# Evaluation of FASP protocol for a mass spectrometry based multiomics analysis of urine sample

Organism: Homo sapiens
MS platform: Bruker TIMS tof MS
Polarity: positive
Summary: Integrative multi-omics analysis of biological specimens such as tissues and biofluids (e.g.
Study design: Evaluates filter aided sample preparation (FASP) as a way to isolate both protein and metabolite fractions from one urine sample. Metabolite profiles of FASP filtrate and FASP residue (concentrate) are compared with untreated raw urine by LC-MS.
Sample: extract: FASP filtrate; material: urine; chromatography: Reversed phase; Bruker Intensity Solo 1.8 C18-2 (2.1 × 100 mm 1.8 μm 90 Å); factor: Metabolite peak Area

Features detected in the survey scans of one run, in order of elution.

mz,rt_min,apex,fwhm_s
346.182,5.82,2.3e3,6
334.172,5.82,7.0e3,8
237.073,5.82,5.3e3,6
318.162,5.82,4.0e3,6
208.094,5.82,3.5e3,6
336.143,5.82,3.3e3,3
472.121,5.82,2.8e3,7
348.197,5.82,2.0e3,9
234.075,5.82,2.0e3,9
300.140,5.83,5.9e3,5
227.125,5.83,5.5e3,6
241.115,5.83,3.3e3,9
351.103,5.83,2.9e3,7
230.045,5.83,1.8e3,5
389.150,5.84,4.8e3,6
231.167,5.84,3.6e3,7
45.033,5.84,3.5e3,5
474.167,5.84,3.5e3,5
401.176,5.84,1.9e3,6
218.040,5.85,8.6e3,5
72.080,5.85,6.8e3,5
173.054,5.85,3.3e3,5
268.127,5.85,3.3e3,6
89.059,5.85,3.2e3,5
243.131,5.85,3.0e3,12
425.137,5.85,2.8e3,5
192.100,5.85,2.6e3,9
221.089,5.85,2.4e3,9
298.161,5.85,2.4e3,3
189.121,5.85,2.1e3,6
269.108,5.85,1.8e3,7
240.131,5.86,8.1e3,5
317.203,5.86,6.5e3,5
403.155,5.86,5.2e3,5
209.115,5.86,4.8e3,5
238.105,5.86,2.8e3,5
258.141,5.86,1.9e3,7
342.150,5.86,1.9e3,4
326.128,5.86,1.7e3,6
362.134,5.86,1.7e3,12
330.144,5.87,8.1e3,5
457.177,5.87,5.6e3,5
162.053,5.87,4.6e3,6
340.146,5.87,1.9e3,4
607.242,5.88,5.0e3,4
86.095,5.89,9.5e3,6
245.147,5.89,8.7e3,4
488.156,5.89,4.1e3,4
309.050,5.89,3.7e3,6
542.171,5.89,3.0e3,4
426.192,5.89,3.0e3,5
171.111,5.89,2.2e3,6
155.116,5.89,2.2e3,5
360.197,5.89,2.1e3,5
405.125,5.89,2.0e3,6
302.155,5.89,1.9e3,7
44.049,5.89,1.8e3,7
183.110,5.90,7.1e3,6
244.115,5.90,4.8e3,5
270.130,5.90,4.2e3,5
70.028,5.90,4.0e3,5
439.166,5.90,3.5e3,6
451.213,5.90,2.0e3,4
62.014,5.91,7.9e3,4
51.022,5.91,2.5e3,8
75.022,5.91,2.4e3,4
325.172,5.91,2.2e3,5
66.045,5.91,1.8e3,3
142.063,5.92,8.7e3,4
61.006,5.92,8.3e3,5
159.090,5.92,8.1e3,4
409.182,5.92,7.3e3,3
643.253,5.92,5.0e3,4
607.205,5.92,4.7e3,4
549.201,5.92,4.5e3,4
53.002,5.92,4.0e3,8
90.045,5.92,3.4e3,4
253.125,5.92,2.4e3,5
65.038,5.93,8.6e3,9
443.159,5.93,6.0e3,4
132.079,5.93,5.5e3,4
275.106,5.93,5.2e3,4
263.136,5.93,3.4e3,7
261.087,5.93,3.1e3,5
74.014,5.93,2.9e3,4
130.063,5.93,2.6e3,5
117.068,5.93,2.4e3,4
621.185,5.93,2.3e3,4
160.074,5.93,1.8e3,6
485.197,5.94,4.4e3,3
311.119,5.94,2.8e3,6
616.234,5.94,2.8e3,5
50.015,5.94,2.7e3,7
199.141,5.94,2.3e3,5
275.121,5.94,2.2e3,4
287.157,5.94,2.1e3,7
346.218,5.94,1.8e3,7
258.109,5.95,5.7e3,4
213.121,5.95,4.2e3,7
151.074,5.95,2.0e3,7
304.171,5.96,9.2e3,4
60.080,5.96,3.8e3,5
285.141,5.96,3.7e3,6
373.107,5.96,3.1e3,10
83.048,5.96,1.9e3,6
254.109,5.96,1.8e3,5
85.027,5.97,7.9e3,4
428.113,5.97,2.6e3,5
67.029,5.97,2.0e3,5
762.860,5.97,1.7e3,6
267.130,5.97,8.9e3,7
130.048,5.97,8.6e3,6
417.097,5.97,3.9e3,5
321.177,5.97,3.2e3,5
303.091,5.97,2.7e3,6
55.029,5.97,1.9e3,4
259.112,5.97,1.9e3,4
379.131,5.97,1.9e3,6
201.030,5.98,8.5e3,5
264.083,5.98,5.4e3,5
318.162,5.98,5.0e3,6
154.048,5.98,3.8e3,6
333.071,5.98,3.6e3,5
263.099,5.98,3.4e3,7
520.150,5.98,3.2e3,5
343.109,5.98,2.5e3,9
94.028,5.98,2.5e3,4
342.234,5.98,2.3e3,4
308.073,5.98,2.3e3,6
69.044,5.98,1.9e3,5
261.124,5.98,1.8e3,6
554.192,5.98,1.8e3,4
244.094,5.98,1.8e3,5
506.145,5.99,4.8e3,5
92.048,5.99,3.3e3,7
551.228,5.99,2.6e3,4
241.068,5.99,2.0e3,6
193.070,6.00,3.0e3,4
673.139,6.00,2.8e3,5
395.150,6.00,2.1e3,6
187.069,6.00,1.8e3,5
300.151,6.01,4.7e3,9
323.117,6.01,3.8e3,6
364.038,6.01,1.9e3,10
122.023,6.01,1.8e3,6
332.178,6.02,8.7e3,5
301.136,6.02,8.7e3,6
353.166,6.02,5.9e3,4
338.130,6.02,5.3e3,5
507.680,6.02,4.3e3,4
215.100,6.02,4.2e3,6
453.181,6.02,2.6e3,5
269.146,6.02,2.5e3,7
284.110,6.02,2.1e3,5
253.113,6.02,2.1e3,8
361.109,6.02,1.9e3,6
289.086,6.03,7.2e3,6
262.107,6.03,5.6e3,3
211.105,6.03,5.5e3,6
376.119,6.03,3.7e3,5
283.125,6.03,3.4e3,6
254.147,6.03,3.0e3,6
267.104,6.03,2.6e3,6
381.075,6.03,2.6e3,6
187.105,6.03,1.8e3,5
286.136,6.04,7.0e3,7
237.120,6.04,3.2e3,7
245.079,6.04,2.7e3,6
100.074,6.04,1.9e3,6
272.104,6.04,1.7e3,5
277.113,6.05,8.4e3,6
197.090,6.05,6.5e3,7
376.167,6.05,6.3e3,6
227.136,6.05,3.1e3,8
543.198,6.05,2.1e3,3
151.085,6.05,2.0e3,6
317.082,6.06,2.4e3,6
167.116,6.06,2.3e3,5
153.053,6.06,2.1e3,6
174.110,6.06,2.1e3,7
435.118,6.06,1.9e3,5
141.053,6.06,1.9e3,6
209.126,6.07,8.2e3,6
328.135,6.07,7.4e3,4
313.111,6.07,6.4e3,5
398.187,6.07,3.9e3,5
225.121,6.07,3.1e3,10
196.093,6.07,3.0e3,9
162.039,6.07,3.0e3,4
231.131,6.07,2.9e3,7
324.140,6.07,2.2e3,5
136.060,6.07,2.1e3,5
268.101,6.07,2.0e3,3
300.177,6.08,1.7e3,6
349.068,6.09,6.4e3,10
345.078,6.09,2.8e3,7
368.137,6.09,2.3e3,5
327.067,6.09,2.1e3,6
372.088,6.10,2.1e3,6
311.156,6.11,3.7e3,4
342.234,6.11,2.6e3,6
245.183,6.11,2.5e3,5
264.070,6.11,2.4e3,5
394.069,6.11,2.4e3,7
311.092,6.11,2.1e3,7
536.152,6.11,2.0e3,6
355.182,6.11,1.9e3,4
287.157,6.12,4.6e3,6
164.036,6.12,3.6e3,7
238.053,6.12,3.2e3,5
284.059,6.13,9.8e3,7
352.098,6.13,7.8e3,6
130.157,6.13,2.8e3,5
274.068,6.13,2.7e3,8
190.095,6.13,2.5e3,4
290.066,6.13,2.1e3,5
353.081,6.13,1.9e3,9
230.009,6.13,1.8e3,5
55.017,6.13,1.7e3,14
176.035,6.14,8.4e3,6
251.136,6.14,6.7e3,5
242.048,6.14,4.1e3,6
312.047,6.14,2.5e3,5
366.108,6.14,2.3e3,7
134.025,6.14,2.1e3,6
364.193,6.14,2.0e3,5
176.069,6.14,1.9e3,6
306.040,6.15,5.1e3,6
364.148,6.15,2.6e3,6
330.144,6.15,2.4e3,6
384.196,6.15,2.3e3,5
362.080,6.15,2.0e3,6
164.069,6.16,8.9e3,6
343.095,6.16,8.5e3,5
535.149,6.16,7.2e3,5
127.074,6.16,4.5e3,5
338.139,6.16,3.0e3,3
134.058,6.16,2.5e3,7
303.103,6.16,2.4e3,6
428.186,6.16,2.1e3,5
210.157,6.16,1.9e3,5
384.198,6.16,1.7e3,5
60.080,6.17,7.4e3,6
218.040,6.17,5.8e3,6
89.059,6.17,4.6e3,5
384.124,6.17,3.4e3,6
177.110,6.17,3.4e3,5
332.070,6.17,2.9e3,6
560.217,6.17,2.6e3,4
528.164,6.17,2.4e3,3
285.092,6.17,1.8e3,6
246.610,6.17,1.7e3,4
681.235,6.17,6.0e3,3
293.109,6.17,4.1e3,5
133.084,6.17,3.9e3,6
241.104,6.17,3.0e3,5
434.161,6.17,3.0e3,5
236.092,6.17,2.8e3,9
439.116,6.17,2.6e3,6
255.082,6.17,2.6e3,7
238.115,6.17,2.1e3,8
290.193,6.18,6.6e3,6
61.039,6.18,4.5e3,54
223.094,6.18,3.5e3,5
69.033,6.18,3.4e3,6
342.187,6.18,2.9e3,5
565.160,6.18,2.7e3,3
321.126,6.18,2.6e3,6
45.033,6.18,2.6e3,6
415.118,6.18,1.8e3,7
313.135,6.19,9.2e3,4
160.037,6.19,3.4e3,10
225.058,6.19,2.8e3,6
403.166,6.19,2.7e3,7
327.151,6.19,2.3e3,4
129.053,6.19,2.3e3,6
313.676,6.19,2.0e3,5
437.101,6.19,1.7e3,7
189.073,6.20,3.4e3,6
209.078,6.20,2.8e3,7
340.135,6.20,1.9e3,5
385.108,6.20,1.8e3,8
239.088,6.21,3.4e3,8
62.059,6.21,3.3e3,9
221.078,6.21,2.4e3,6
162.054,6.21,2.0e3,10
367.096,6.21,1.9e3,8
563.642,6.21,1.8e3,3
320.120,6.22,7.0e3,5
317.204,6.22,3.1e3,5
67.054,6.22,3.0e3,6
453.156,6.22,2.8e3,6
169.084,6.22,1.9e3,8
432.145,6.22,1.8e3,6
166.121,6.23,4.4e3,5
188.104,6.23,4.4e3,6
257.183,6.23,3.5e3,4
285.178,6.23,2.7e3,9
396.135,6.23,2.7e3,5
354.160,6.23,2.6e3,5
283.113,6.23,2.1e3,6
123.042,6.24,5.2e3,6
195.074,6.24,3.0e3,8
316.208,6.24,2.4e3,5
295.161,6.24,2.0e3,10
304.208,6.25,7.3e3,5
72.080,6.25,4.9e3,8
108.019,6.25,4.5e3,6
283.163,6.25,4.0e3,2
53.038,6.25,3.3e3,10
83.048,6.25,3.2e3,7
120.079,6.25,3.0e3,16
425.223,6.25,2.1e3,9
52.030,6.25,2.0e3,6
39.023,6.25,1.7e3,8
241.115,6.26,7.2e3,5
50.015,6.26,6.8e3,5
53.002,6.26,4.4e3,6
134.095,6.26,2.9e3,5
301.082,6.26,2.7e3,5
91.053,6.26,2.5e3,8
361.108,6.26,2.2e3,6
77.038,6.26,2.2e3,8
328.171,6.26,1.9e3,9
342.198,6.27,5.8e3,4
325.085,6.27,4.1e3,8
357.125,6.27,3.3e3,10
319.132,6.27,3.1e3,6
61.009,6.27,2.9e3,5
327.198,6.27,2.8e3,5
180.061,6.27,2.7e3,7
343.156,6.27,2.3e3,5
301.135,6.27,1.9e3,8
171.111,6.27,1.8e3,5
175.077,6.28,9.8e3,4
86.095,6.28,5.8e3,6
297.150,6.28,4.3e3,5
158.079,6.28,3.4e3,8
352.144,6.28,3.2e3,6
312.177,6.28,2.7e3,8
276.131,6.28,2.6e3,5
145.132,6.28,2.4e3,5
227.136,6.28,2.2e3,6
115.074,6.28,1.9e3,3
209.126,6.29,8.5e3,5
229.152,6.29,8.2e3,5
69.069,6.29,6.0e3,4
420.172,6.29,4.8e3,5
223.139,6.29,4.7e3,6
70.064,6.29,4.4e3,6
55.054,6.29,2.4e3,9
182.078,6.29,2.2e3,13
360.197,6.30,5.6e3,5
195.063,6.30,2.5e3,6
136.074,6.30,2.1e3,5
339.066,6.30,2.0e3,11
263.099,6.31,9.0e3,6
312.152,6.31,4.4e3,5
393.074,6.31,3.0e3,6
106.048,6.31,2.8e3,6
70.028,6.31,2.5e3,6
330.114,6.31,2.4e3,7
217.095,6.32,4.5e3,7
244.024,6.32,2.8e3,5
403.155,6.32,2.2e3,7
230.009,6.32,2.2e3,5
259.106,6.32,2.0e3,5
147.042,6.32,1.8e3,5
165.053,6.32,1.8e3,7
221.053,6.32,1.8e3,5
245.089,6.33,8.7e3,6
272.053,6.33,8.3e3,6
250.071,6.33,8.1e3,7
204.066,6.33,5.8e3,6
232.061,6.33,5.0e3,6
274.107,6.33,4.6e3,4
453.181,6.33,4.1e3,6
277.151,6.33,3.0e3,6
211.105,6.33,2.8e3,14
224.089,6.33,2.5e3,8
383.181,6.33,2.5e3,8
267.121,6.33,2.2e3,3
178.084,6.33,2.1e3,6
257.081,6.33,1.9e3,6
313.173,6.33,1.8e3,6
144.046,6.33,1.7e3,6
287.156,6.34,9.0e3,6
261.121,6.34,7.6e3,7
229.116,6.34,2.8e3,5
357.172,6.34,2.1e3,5
281.056,6.34,2.0e3,5
352.182,6.34,2.0e3,4
320.156,6.35,8.3e3,4
150.053,6.35,4.6e3,7
348.065,6.35,2.7e3,6
269.146,6.35,2.2e3,6
227.126,6.35,2.2e3,8
309.138,6.35,2.1e3,7
266.172,6.35,2.0e3,4
278.099,6.35,1.8e3,7
